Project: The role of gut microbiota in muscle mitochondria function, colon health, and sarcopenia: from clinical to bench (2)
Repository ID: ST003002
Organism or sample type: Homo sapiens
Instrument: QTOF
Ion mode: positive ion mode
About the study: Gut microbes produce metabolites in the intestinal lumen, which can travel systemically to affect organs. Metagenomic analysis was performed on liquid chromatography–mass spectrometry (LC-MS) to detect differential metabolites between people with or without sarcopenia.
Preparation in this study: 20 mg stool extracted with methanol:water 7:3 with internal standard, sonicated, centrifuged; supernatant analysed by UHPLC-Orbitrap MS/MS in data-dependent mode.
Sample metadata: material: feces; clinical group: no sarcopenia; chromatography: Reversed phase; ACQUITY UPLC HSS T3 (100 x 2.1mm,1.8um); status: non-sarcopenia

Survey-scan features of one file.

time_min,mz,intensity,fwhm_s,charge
1.17,158.118,1.2e3,6,-
1.18,153.035,2.0e4,3,1
1.18,196.097,4.8e3,5,1
1.18,97.065,1.5e3,3,-
1.19,107.073,2.6e3,7,-
1.19,274.013,2.1e3,4,-
1.19,259.049,2.0e3,4,-
1.19,125.060,1.6e3,3,-
1.19,143.070,1.6e3,4,-
1.19,181.017,1.2e3,3,-
1.20,159.150,1.3e5,3,1
1.20,86.097,2.7e4,4,1
1.20,132.102,1.5e4,4,1
1.20,142.123,7.0e3,4,-
1.20,165.131,4.7e3,20,-
1.20,122.097,3.7e4,6,1
1.20,140.071,1.2e3,6,-
1.21,209.129,1.6e3,6,-
1.22,226.155,3.3e3,5,1
1.23,229.155,1.2e4,3,1
1.25,166.073,1.4e4,3,1
1.25,142.098,1.7e3,4,-
1.26,217.155,9.2e3,4,1
1.26,274.107,6.1e3,5,1
1.26,222.112,4.2e3,6,1
1.26,210.135,2.0e3,6,-
1.26,264.145,1.8e3,7,-
1.26,234.135,1.6e3,11,-
1.27,138.092,1.5e3,9,-
1.27,84.081,1.4e3,13,-
1.28,201.102,2.3e3,7,1
1.28,174.092,1.6e3,6,-
1.29,137.046,4.8e3,3,-
1.29,189.043,4.6e3,3,-
1.30,204.102,1.5e3,7,-
1.30,203.022,2.0e3,4,-
1.30,152.057,1.4e3,4,-
1.30,217.987,1.2e3,4,-
1.31,208.133,1.6e3,11,-
1.32,156.113,3.5e3,5,-
1.32,131.950,1.5e3,41,-
1.33,244.202,4.1e4,5,1
1.37,124.024,3.0e3,49,-
1.37,230.102,1.6e3,6,-
1.40,229.118,2.7e3,5,1
1.40,111.044,1.8e3,7,-
1.40,151.062,1.5e3,4,-
1.41,123.055,1.7e3,4,-
1.41,182.092,1.2e3,5,-
1.43,208.096,1.3e3,32,-
1.46,82.998,1.4e3,48,-
1.47,188.107,1.0e4,8,1
1.47,77.039,2.0e3,7,-
1.47,166.086,1.2e3,7,-
1.47,93.070,1.1e3,5,-
1.48,121.065,3.9e4,6,1
1.48,152.107,2.8e4,6,1
1.48,434.189,1.4e4,5,1
1.48,103.054,2.1e3,6,-
1.54,204.102,4.4e4,6,1
1.54,190.945,2.0e3,5,-
1.54,248.092,1.2e3,5,-
1.55,101.950,2.0e3,37,-
1.60,264.090,3.2e3,4,1
1.62,150.091,2.1e3,8,1
1.62,172.977,1.8e3,37,-
1.63,72.938,3.8e3,42,-
1.63,192.102,1.3e3,13,-
1.64,643.240,2.8e3,5,1
1.65,214.987,2.7e3,38,-
1.65,103.057,2.0e3,5,-
1.65,199.108,1.4e3,4,-
1.67,98.976,5.0e4,42,-
1.67,158.997,3.5e3,41,-
1.68,107.049,2.1e4,5,1
1.68,173.961,1.1e4,38,1
1.68,149.060,2.5e3,5,-
1.69,79.055,5.0e3,5,1
1.69,224.092,2.9e3,5,1
1.69,77.039,1.6e3,5,-
1.69,140.002,5.7e3,41,-
1.69,180.979,1.2e3,37,-
1.70,114.948,7.8e3,38,-
1.70,136.062,4.0e3,4,-
1.71,268.104,2.1e4,3,1
1.71,216.102,1.2e3,7,-
1.73,222.112,1.7e3,5,1
1.74,295.165,3.6e3,4,1
1.74,157.018,3.8e3,38,-
1.74,232.003,1.9e3,23,-
1.74,203.059,1.7e3,4,1
1.75,180.102,1.8e3,12,-
1.77,209.129,1.4e3,4,-
1.78,173.129,1.0e4,3,1
1.78,481.188,5.2e3,7,1
1.78,195.111,3.8e3,4,-
1.78,131.118,3.3e3,3,-
1.79,173.165,5.8e3,3,1
1.79,114.092,2.2e3,4,-
1.80,103.055,1.0e4,4,1
